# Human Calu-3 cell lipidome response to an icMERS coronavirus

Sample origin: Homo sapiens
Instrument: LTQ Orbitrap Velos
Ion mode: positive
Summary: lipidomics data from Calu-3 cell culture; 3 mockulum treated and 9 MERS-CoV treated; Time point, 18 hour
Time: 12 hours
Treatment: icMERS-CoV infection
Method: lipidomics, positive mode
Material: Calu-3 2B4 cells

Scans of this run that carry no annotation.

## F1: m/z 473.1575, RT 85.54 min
194.9534; I=10
237.0487; I=100
287.1141; I=4
288.9336; I=2
307.2560; I=3
319.2277; I=2
325.1972; I=3
341.3341; I=2
357.2010; I=3
361.3260; I=2
363.0829; I=5
385.2718; I=3
388.1308; I=8
389.1076; I=6
391.1872; I=9
399.4083; I=5
411.4720; I=3
413.3227; I=13
415.1766; I=10
416.0607; I=4
417.2611; I=84
427.8867; I=2
429.1904; I=2
431.1843; I=5
437.4816; I=2
444.3987; I=2
454.4772; I=9
455.3830; I=30
456.4001; I=11
465.1238; I=4

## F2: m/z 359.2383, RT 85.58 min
97.0443; I=5
140.8399; I=5
161.1877; I=7
169.1136; I=6
175.1084; I=17
179.0692; I=10
181.0555; I=9
189.0910; I=6
190.1602; I=9
197.0773; I=5
205.1868; I=5
213.1641; I=16
217.1447; I=12
219.1822; I=5
229.2047; I=6
243.1886; I=10
255.3068; I=9
271.2227; I=20
274.2189; I=17
275.1099; I=12
277.1896; I=25
285.2026; I=9
287.1836; I=5
297.2679; I=5
299.2599; I=45
301.2163; I=31
302.2903; I=6
303.3059; I=15
313.3247; I=17
315.2804; I=17
317.1491; I=42
318.1569; I=6
331.2758; I=9
340.3584; I=5
341.2918; I=100
342.3204; I=28

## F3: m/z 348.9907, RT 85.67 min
149.0580; I=5
150.9911; I=6
184.9762; I=4
187.0568; I=4
195.1245; I=3
203.9965; I=3
205.1635; I=5
207.1690; I=3
234.9589; I=4
237.1447; I=4
247.1045; I=4
249.1249; I=7
257.3133; I=5
261.2099; I=5
266.2861; I=3
266.9543; I=26
274.1425; I=5
275.1754; I=4
277.2476; I=4
278.2954; I=4
287.1265; I=7
288.2766; I=5
289.1624; I=19
291.1427; I=19
293.1430; I=3
302.2611; I=3
304.0380; I=4
305.1411; I=9
306.1745; I=5
307.2262; I=9
313.2362; I=11
321.3162; I=4
330.1939; I=8
331.3235; I=100
332.2865; I=6
339.8559; I=4

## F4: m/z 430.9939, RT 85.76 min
98.9839; I=100
104.9921; I=66
112.8730; I=2
175.9877; I=2
184.9848; I=3
203.0961; I=2
208.9532; I=55
210.9498; I=17
217.1570; I=2
278.3025; I=3
291.0241; I=3
311.2943; I=68
312.2977; I=16
313.8748; I=3
320.9203; I=6
342.0161; I=4
343.0150; I=6
343.9237; I=2
343.9381; I=2
353.3173; I=2
360.0399; I=3
369.2747; I=3

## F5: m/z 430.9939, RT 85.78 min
104.9031; I=15
208.9219; I=13
210.9047; I=6
237.0217; I=14
267.2029; I=4
269.0229; I=5
307.2170; I=6
311.2982; I=100
312.3690; I=22
313.3084; I=4
318.9539; I=51
320.0067; I=4
320.9862; I=78
330.1699; I=4
341.1447; I=7
343.0901; I=15
346.1943; I=9
347.2760; I=8
348.9541; I=45
359.3111; I=5
361.0644; I=5
369.4050; I=10
370.2300; I=8
371.1602; I=32
372.3912; I=6
373.1146; I=17
375.2004; I=5
387.1551; I=5
388.2231; I=5
389.2250; I=7
395.1279; I=12
403.3756; I=4
412.4573; I=24
413.3054; I=70
414.2454; I=11
421.9251; I=6

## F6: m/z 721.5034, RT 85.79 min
101.1254; I=6
121.0471; I=6
146.8282; I=6
150.1497; I=5
172.8182; I=6
180.9978; I=6
184.0730; I=100
185.0777; I=14
201.1876; I=7
316.9061; I=6
336.6617; I=6
339.6884; I=6
339.8392; I=5
400.9942; I=13
532.3542; I=6
578.0112; I=8
653.9989; I=7

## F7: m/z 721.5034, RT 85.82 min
184.0194; I=15
389.2822; I=7
451.4018; I=8
465.4871; I=10
469.4772; I=15
531.4725; I=10
533.1873; I=12
539.8365; I=9
547.4321; I=11
559.3765; I=10
577.0249; I=11
580.6804; I=12
597.6163; I=18
603.0247; I=18
617.5273; I=8
619.2348; I=9
633.8127; I=21
636.3887; I=32
637.3505; I=18
639.3353; I=20
640.1520; I=12
653.7754; I=8
660.5663; I=14
661.4554; I=59
662.4313; I=13
663.2910; I=7
663.8997; I=22
677.6718; I=9
679.7922; I=18
685.4342; I=15
686.2109; I=10
702.1197; I=9
702.7872; I=54
703.6594; I=100
704.5727; I=23
712.7496; I=13

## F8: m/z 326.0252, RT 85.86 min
121.1241; I=2
154.1103; I=2
177.1824; I=3
181.0260; I=5
182.1010; I=5
193.0966; I=5
194.1414; I=3
196.0901; I=3
206.1946; I=3
211.1594; I=3
212.2544; I=3
213.1094; I=3
223.2339; I=3
233.1444; I=3
237.1440; I=4
238.1873; I=4
241.0476; I=7
245.0697; I=3
251.0701; I=3
252.1506; I=3
263.1851; I=5
265.1206; I=16
265.9812; I=100
267.0870; I=28
268.2399; I=7
269.1487; I=7
280.1962; I=3
283.0910; I=4
284.2822; I=5
289.2354; I=5
290.3074; I=3
291.2149; I=4
298.1081; I=4
307.1820; I=36
308.1778; I=41
309.2594; I=19

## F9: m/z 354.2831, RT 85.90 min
103.0137; I=100
175.0612; I=45
222.2001; I=3
269.2033; I=2
287.0724; I=2
294.2781; I=7
295.1845; I=3
296.1396; I=4
297.2120; I=3
318.2879; I=3
336.2817; I=19
337.2734; I=29

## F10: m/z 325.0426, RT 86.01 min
109.0859; I=2
123.0577; I=7
153.0851; I=3
169.2060; I=3
171.1035; I=3
181.0188; I=6
183.0921; I=4
191.1134; I=3
193.1466; I=6
206.2614; I=3
207.2241; I=4
209.0423; I=8
233.1982; I=5
237.0735; I=11
240.2465; I=3
241.0857; I=3
243.1185; I=9
247.2500; I=8
249.2008; I=3
251.1181; I=13
261.3066; I=5
262.2948; I=3
263.2549; I=3
264.2574; I=11
265.0346; I=100
266.0186; I=22
267.1299; I=23
268.1936; I=3
279.2829; I=15
281.2003; I=4
282.3140; I=8
283.2840; I=14
289.2350; I=9
306.2829; I=22
307.2558; I=95
308.2769; I=10

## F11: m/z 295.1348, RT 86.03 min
111.0957; I=3
119.1138; I=3
123.0644; I=6
137.0398; I=5
139.0847; I=3
149.0137; I=3
163.1329; I=3
165.0686; I=4
177.1223; I=5
179.0307; I=13
181.1416; I=5
191.1975; I=2
193.1315; I=5
195.0720; I=3
207.0659; I=11
209.1020; I=3
211.1614; I=2
213.0671; I=4
217.1092; I=3
221.1537; I=11
223.1518; I=4
226.7798; I=2
235.1771; I=22
236.0540; I=4
237.0463; I=26
238.1260; I=3
239.0716; I=5
249.2040; I=4
251.1693; I=5
252.0816; I=4
253.1518; I=11
259.1918; I=14
267.2766; I=6
276.2760; I=5
277.1694; I=100
278.1078; I=13

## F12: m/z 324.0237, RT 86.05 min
139.0677; I=4
151.1164; I=4
177.0867; I=5
179.0107; I=9
179.9841; I=8
181.0807; I=7
209.1085; I=9
223.1594; I=7
225.0918; I=4
226.2203; I=11
235.2420; I=7
239.0952; I=18
243.0271; I=6
247.2495; I=5
249.2411; I=4
250.2541; I=8
259.3055; I=4
261.1572; I=6
262.2026; I=4
263.1738; I=21
264.0602; I=62
265.0591; I=49
266.1394; I=18
277.1630; I=9
278.1732; I=9
279.2593; I=14
280.2013; I=5
281.1424; I=12
282.0962; I=5
287.2301; I=7
288.2732; I=5
289.3187; I=10
296.2774; I=15
305.1942; I=61
306.2818; I=100
307.3658; I=15

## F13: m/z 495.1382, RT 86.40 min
259.0644; I=100
383.1401; I=9
439.2024; I=35

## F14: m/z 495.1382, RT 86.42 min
259.0629; I=100
383.2886; I=4
410.1654; I=3
413.3601; I=6
435.3562; I=9
437.4399; I=4
439.2681; I=73
453.3105; I=2
459.4216; I=4
476.5102; I=9
477.4599; I=17
478.5324; I=3

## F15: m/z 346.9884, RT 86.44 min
151.0626; I=11
161.1760; I=7
163.1402; I=7
164.1298; I=7
165.1879; I=11
176.9311; I=11
186.9360; I=25
193.1408; I=15
208.0945; I=7
215.1533; I=6
227.1289; I=7
241.1309; I=13
249.1706; I=14
251.2310; I=9
259.1937; I=20
262.0196; I=17
263.2393; I=6
265.0385; I=12
275.3053; I=6
276.0684; I=6
284.2549; I=8
285.1418; I=8
286.1310; I=7
287.1463; I=29
288.2411; I=12
289.1919; I=31
291.2028; I=14
303.1262; I=19
304.1627; I=8
305.0764; I=18
306.0288; I=8
311.3409; I=14
319.2621; I=33
328.3690; I=22
329.2773; I=100
330.2947; I=28

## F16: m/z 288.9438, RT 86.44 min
104.9920; I=100
106.0859; I=37
107.0891; I=3
172.9714; I=10
174.9141; I=6
206.9539; I=2
227.2005; I=15
228.2023; I=3
229.0340; I=3

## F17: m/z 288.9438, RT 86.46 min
88.0586; I=19
95.0820; I=3
104.9152; I=94
106.0081; I=100
107.0744; I=9
120.9855; I=5
149.1578; I=4
151.1783; I=3
173.1608; I=4
188.9677; I=5
201.2118; I=3
202.0213; I=4
202.9463; I=4
205.1145; I=6
207.0762; I=8
217.0771; I=5
225.0956; I=4
227.1232; I=35
228.2101; I=12
229.0341; I=30
229.9172; I=7
231.0255; I=15
232.2273; I=4
233.1389; I=7
242.2880; I=3
243.1523; I=4
244.1064; I=3
245.1387; I=7
246.0490; I=4
247.1122; I=31
253.0782; I=7
261.1806; I=4
265.1741; I=3
270.2078; I=25
271.2528; I=70
272.1554; I=12

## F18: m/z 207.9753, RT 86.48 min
63.0393; I=3
92.0843; I=7
95.0437; I=11
100.1107; I=2
109.1381; I=6
113.1256; I=3
123.0730; I=6
125.0889; I=41
125.9643; I=2
126.8363; I=9
129.1369; I=5
134.0987; I=7
135.1551; I=8
136.1467; I=39
139.1396; I=5
143.1081; I=11
148.0700; I=42
149.0991; I=23
150.1206; I=16
151.0674; I=21
152.1989; I=27
162.1372; I=14
166.1530; I=59
167.0074; I=37
171.1533; I=5
178.1931; I=5
179.1658; I=11
180.1330; I=54
181.1820; I=10
188.0492; I=8
189.2019; I=13
191.1453; I=100
192.0385; I=7
193.1445; I=12

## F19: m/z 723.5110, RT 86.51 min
353.3145; I=9
361.3640; I=6
364.2821; I=7
375.3625; I=7
386.2744; I=9
397.3187; I=7
421.3615; I=7
529.3047; I=8
559.2070; I=8
577.6750; I=13
583.3232; I=10
599.5736; I=100
600.6008; I=24
618.1140; I=10
622.8900; I=8
625.6401; I=9
633.6273; I=7
637.0249; I=7
638.3763; I=23
639.3419; I=26
641.2844; I=27
642.3366; I=10
647.4700; I=12
663.4272; I=66
664.3953; I=20
665.6353; I=32
666.4268; I=9
677.6119; I=6
678.9953; I=13
679.6385; I=12
680.9142; I=23
681.6596; I=36
687.6340; I=7
693.6158; I=8
705.3974; I=97
706.6152; I=78

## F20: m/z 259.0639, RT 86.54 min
114.8524; I=3
122.0598; I=2
122.9650; I=5
137.1561; I=3
153.0654; I=3
155.8849; I=2
156.9185; I=28
159.1849; I=3
167.1930; I=2
173.1073; I=3
174.0970; I=3
175.1542; I=11
177.1649; I=12
181.1205; I=5
199.1795; I=19
201.1057; I=15
203.0745; I=17
204.9447; I=3
211.0280; I=3
212.9383; I=7
214.0152; I=8
215.2027; I=20
216.2285; I=11
217.0845; I=100
223.1588; I=7
224.1541; I=5
231.1999; I=6
240.2667; I=9
241.1536; I=64
242.0047; I=12

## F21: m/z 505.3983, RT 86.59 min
261.1159; I=3
311.2929; I=3
319.2173; I=4
337.2967; I=4
340.9943; I=4
347.1932; I=4
365.0241; I=3
375.3079; I=3
387.4072; I=5
399.3074; I=5
407.4972; I=4
411.2058; I=7
417.4524; I=10
420.1710; I=8
421.1326; I=9
423.1614; I=11
424.1509; I=4
428.3989; I=3
429.3557; I=3
431.4228; I=6
433.7425; I=4
439.3805; I=3
443.4097; I=6
445.3407; I=36
446.0247; I=6
447.2975; I=18
448.3956; I=4
460.4810; I=3
461.4964; I=7
463.5167; I=5
469.5132; I=6
487.4059; I=100
488.3250; I=27
488.9683; I=3
496.2237; I=3
497.2024; I=33

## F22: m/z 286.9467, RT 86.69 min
104.9920; I=100
177.0672; I=11
205.0448; I=3

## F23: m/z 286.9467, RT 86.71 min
104.8708; I=100
109.1222; I=4
137.0402; I=4
138.0178; I=2
159.0019; I=3
169.0677; I=4
177.0891; I=10
185.2089; I=4
196.0816; I=2
197.1310; I=3
203.0731; I=4
204.8771; I=15
209.0352; I=3
212.1345; I=4
213.1091; I=4
224.1283; I=2
225.2133; I=3
226.1123; I=6
227.1083; I=13
228.1062; I=4
228.9574; I=24
231.1754; I=5
233.0731; I=3
235.0265; I=2
239.0423; I=3
241.1342; I=2
243.1247; I=4
243.9584; I=9
245.0343; I=7
246.1187; I=5
251.0898; I=4
255.0518; I=6
259.1683; I=2
268.2542; I=19
269.2266; I=45
270.1640; I=7

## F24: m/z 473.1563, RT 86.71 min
103.0752; I=11
104.9919; I=12
116.9682; I=6
142.9255; I=3
154.8659; I=4
166.1931; I=4
195.0357; I=77
206.9545; I=5
226.8165; I=3
226.8316; I=3
237.0825; I=49
296.9409; I=7
361.1568; I=35
370.4464; I=3
386.8487; I=4
399.1934; I=6
417.2187; I=100

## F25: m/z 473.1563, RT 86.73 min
195.0508; I=6
209.0766; I=2
236.9969; I=100
253.1707; I=2
279.1660; I=4
291.0080; I=2
311.1984; I=2
315.3905; I=2
325.2538; I=2
329.2264; I=4
341.1613; I=2
359.0612; I=2
363.2166; I=3
371.2990; I=2
385.2507; I=7
387.4016; I=3
388.1969; I=9
389.1479; I=2
391.0894; I=9
399.3831; I=2
411.3814; I=2
412.5016; I=4
413.1972; I=14
413.9967; I=5
415.2323; I=11
416.1807; I=4
417.2359; I=75
418.3884; I=2
429.3582; I=2
430.7692; I=4
437.2658; I=3
445.3650; I=2
454.3521; I=8
455.4094; I=33
456.3914; I=9
464.9057; I=3

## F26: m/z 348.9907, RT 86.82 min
166.0290; I=6
179.0082; I=4
186.8893; I=15
191.1044; I=4
195.1420; I=8
209.1671; I=6
211.1790; I=4
229.2610; I=5
233.1471; I=9
241.1346; I=4
247.2107; I=8
249.2498; I=4
251.0456; I=6
261.1510; I=13
263.0548; I=11
266.8635; I=40
273.2222; I=5
275.2802; I=6
277.2234; I=5
285.2966; I=4
289.1784; I=40
290.0487; I=4
291.1427; I=26
302.1888; I=7
303.1847; I=21
305.1104; I=12
306.1225; I=7
307.1855; I=13
313.2556; I=14
319.1488; I=4
320.3036; I=4
321.3343; I=8
330.2226; I=13
331.2495; I=100
332.1711; I=10
340.1284; I=11

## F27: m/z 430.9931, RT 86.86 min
98.9838; I=100
104.9919; I=52
105.8726; I=2
175.0277; I=3
186.9974; I=3
191.9693; I=3
208.9528; I=44
210.9500; I=25
245.1489; I=2
255.1417; I=2
266.9832; I=3
311.2939; I=62
312.2981; I=11
316.9254; I=3
318.9237; I=3
320.9196; I=6
341.7054; I=3
343.0146; I=6
361.0208; I=5

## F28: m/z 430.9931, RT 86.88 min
105.0133; I=13
123.0533; I=4
179.0519; I=5
208.9193; I=7
210.9252; I=10
225.0463; I=6
237.0222; I=20
249.0318; I=4
259.0804; I=4
269.1550; I=6
271.1207; I=5
293.1272; I=4
309.1459; I=5
311.3073; I=87
317.1083; I=6
318.8672; I=37
320.8763; I=100
325.1390; I=5
327.1207; I=4
341.1882; I=4
342.1772; I=7
343.0496; I=17
345.1844; I=8
346.1106; I=6
348.9365; I=39
371.2707; I=28
372.3571; I=7
373.1912; I=24
385.3769; I=4
387.2906; I=5
388.2511; I=4
389.1526; I=5
395.4126; I=5
403.2914; I=5
413.3569; I=45
414.3744; I=9

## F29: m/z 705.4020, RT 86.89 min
184.0731; I=43
185.0761; I=2
217.0164; I=2
259.0644; I=100
327.0804; I=3
453.2192; I=7
469.3280; I=23
512.8976; I=2
579.3596; I=8

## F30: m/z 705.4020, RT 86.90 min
184.0771; I=10
259.0081; I=60
450.3471; I=2
461.5588; I=2
463.4451; I=2
465.2847; I=2
469.3762; I=100
535.4067; I=2
559.4415; I=5
575.4124; I=2
579.5123; I=24
585.0914; I=2
587.8853; I=2
615.6819; I=2
616.5588; I=3
617.5905; I=2
620.2664; I=13
623.2958; I=7
631.7252; I=4
642.7913; I=3
644.8770; I=4
645.5715; I=19
646.4688; I=3
647.3954; I=8
661.5569; I=3
663.8132; I=3
669.5206; I=5
686.7320; I=8
687.6088; I=27
688.5964; I=5

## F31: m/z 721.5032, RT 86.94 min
134.1673; I=5
156.0152; I=6
164.2103; I=6
184.0730; I=100
185.0763; I=12
206.9619; I=7
232.7363; I=6
260.0626; I=6
326.0187; I=5
400.9954; I=14
473.2745; I=6
477.7689; I=6
490.6856; I=5
522.1678; I=6
704.4806; I=5

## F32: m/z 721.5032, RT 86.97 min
184.0072; I=13
397.3218; I=10
403.4573; I=6
459.4343; I=6
465.2578; I=7
469.5021; I=6
485.4407; I=6
493.3647; I=7
519.5114; I=6
533.3890; I=7
539.4750; I=6
547.5187; I=7
558.5082; I=6
573.4701; I=6
594.2080; I=7
615.2759; I=8
632.8671; I=6
633.6590; I=8
635.8085; I=19
636.9823; I=13
639.3745; I=14
640.2607; I=6
645.4889; I=11
649.5115; I=10
660.6807; I=9
661.4821; I=47
662.5198; I=8
663.6221; I=18
678.6194; I=11
679.4926; I=7
680.3717; I=8
685.9608; I=9
686.7040; I=6
702.9432; I=24
703.6282; I=100
704.5602; I=28

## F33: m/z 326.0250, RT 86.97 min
98.9838; I=19
162.9970; I=2
163.0345; I=4
174.9921; I=4
197.0771; I=2
216.9892; I=2
223.9944; I=28
224.9786; I=53
233.0362; I=5
245.1483; I=2
249.9737; I=13
253.1392; I=2
266.0052; I=15
266.9863; I=100
267.0105; I=21
267.9926; I=8

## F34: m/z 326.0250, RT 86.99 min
123.0968; I=3
133.0041; I=5
137.0017; I=6
151.1360; I=2
155.1630; I=2
175.0538; I=7
177.2102; I=5
183.0999; I=4
195.1040; I=3
197.1366; I=13
201.2313; I=2
209.1697; I=3
221.1695; I=2
245.0970; I=17
249.1805; I=2
251.0119; I=51
253.2202; I=8
264.1159; I=3
266.2413; I=9
267.0316; I=100
268.2003; I=6
269.1727; I=7
281.0893; I=3
283.2802; I=4
285.1568; I=11
286.3351; I=2
291.3039; I=3
308.2995; I=12
309.2426; I=36
310.1954; I=5

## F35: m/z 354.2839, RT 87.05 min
103.0027; I=100
175.0312; I=48
266.2014; I=2
268.9766; I=3
273.1213; I=2
294.2252; I=6
295.1093; I=5
296.2738; I=3
312.1136; I=2
318.1842; I=2
319.3011; I=2
336.2680; I=22
337.2136; I=29

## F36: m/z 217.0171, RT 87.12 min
86.0580; I=2
115.0212; I=12
125.1103; I=4
129.9205; I=3
134.9781; I=3
147.0754; I=5
155.0066; I=34
157.0272; I=100
158.0361; I=4
159.1781; I=6
161.1044; I=6
173.0717; I=58
174.1344; I=2
175.1205; I=23
175.9774; I=3
181.0823; I=14
189.1063; I=3
199.1485; I=42
200.1266; I=5

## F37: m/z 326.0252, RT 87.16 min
123.0318; I=5
137.0445; I=3
180.1795; I=3
181.0129; I=3
182.0705; I=4
183.1737; I=5
193.2170; I=5
207.1352; I=3
221.2010; I=2
224.1306; I=3
233.2837; I=3
237.1972; I=4
238.2380; I=4
241.0838; I=5
244.0419; I=5
251.1018; I=5
252.1981; I=4
253.2001; I=4
263.2473; I=4
264.2445; I=3
265.1758; I=14
266.0016; I=100
267.0772; I=31
268.1185; I=4
279.3228; I=5
281.3405; I=4
283.3366; I=3
284.1399; I=8
289.3326; I=5
290.2315; I=3
291.3633; I=7
295.2342; I=2
298.3164; I=3
307.2633; I=45
308.3467; I=66
309.2366; I=11

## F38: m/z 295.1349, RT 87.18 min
95.1298; I=4
109.1041; I=4
123.0346; I=7
127.1054; I=4
135.1682; I=3
137.1407; I=11
149.1892; I=8
165.1880; I=8
179.0943; I=17
181.1167; I=10
182.1475; I=3
183.2350; I=3
193.1618; I=6
195.2268; I=4
201.1245; I=3
207.1830; I=8
209.1510; I=4
213.1845; I=4
221.1849; I=13
231.1949; I=4
234.2269; I=5
235.1779; I=34
237.0999; I=40
238.1572; I=7
239.1633; I=4
241.1250; I=5
249.2492; I=9
251.2410; I=4
252.1462; I=4
253.2091; I=10
259.2595; I=10
266.1743; I=3
267.2152; I=11
276.2266; I=5
277.1926; I=100
278.2263; I=14

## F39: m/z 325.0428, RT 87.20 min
123.1046; I=6
137.0565; I=4
167.1298; I=3
177.1774; I=5
180.1990; I=3
181.0877; I=6
183.1627; I=3
193.2199; I=9
195.1659; I=4
199.1947; I=3
205.0617; I=4
209.1383; I=5
211.2178; I=5
223.1948; I=5
233.2950; I=2
236.1174; I=3
237.2620; I=8
243.0842; I=12
250.0712; I=3
251.1043; I=9
253.2478; I=6
263.2316; I=6
265.0614; I=94
266.0126; I=26
267.1147; I=22
268.2419; I=3
279.2573; I=9
280.1299; I=3
281.2201; I=4
282.3170; I=3
283.2065; I=10
289.2798; I=13
290.2351; I=3
306.2223; I=25
307.2154; I=100
308.2252; I=10

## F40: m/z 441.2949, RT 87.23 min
136.9835; I=6
185.0873; I=11
195.1266; I=8
197.1530; I=6
208.8105; I=6
237.1741; I=9
251.2001; I=8
259.0553; I=8
267.2625; I=9
269.1628; I=11
283.2482; I=13
295.1744; I=6
301.1973; I=11
309.2483; I=25
311.2438; I=13
315.2347; I=26
323.3133; I=11
325.3065; I=7
339.2466; I=7
353.2124; I=26
356.3108; I=16
357.2178; I=13
359.1544; I=31
360.2097; I=6
367.2296; I=26
380.3295; I=7
381.2673; I=85
382.1873; I=8
383.2009; I=34
384.2359; I=6
395.3859; I=8
399.2023; I=13
405.4512; I=7
423.3507; I=100
424.3817; I=19
432.2917; I=6
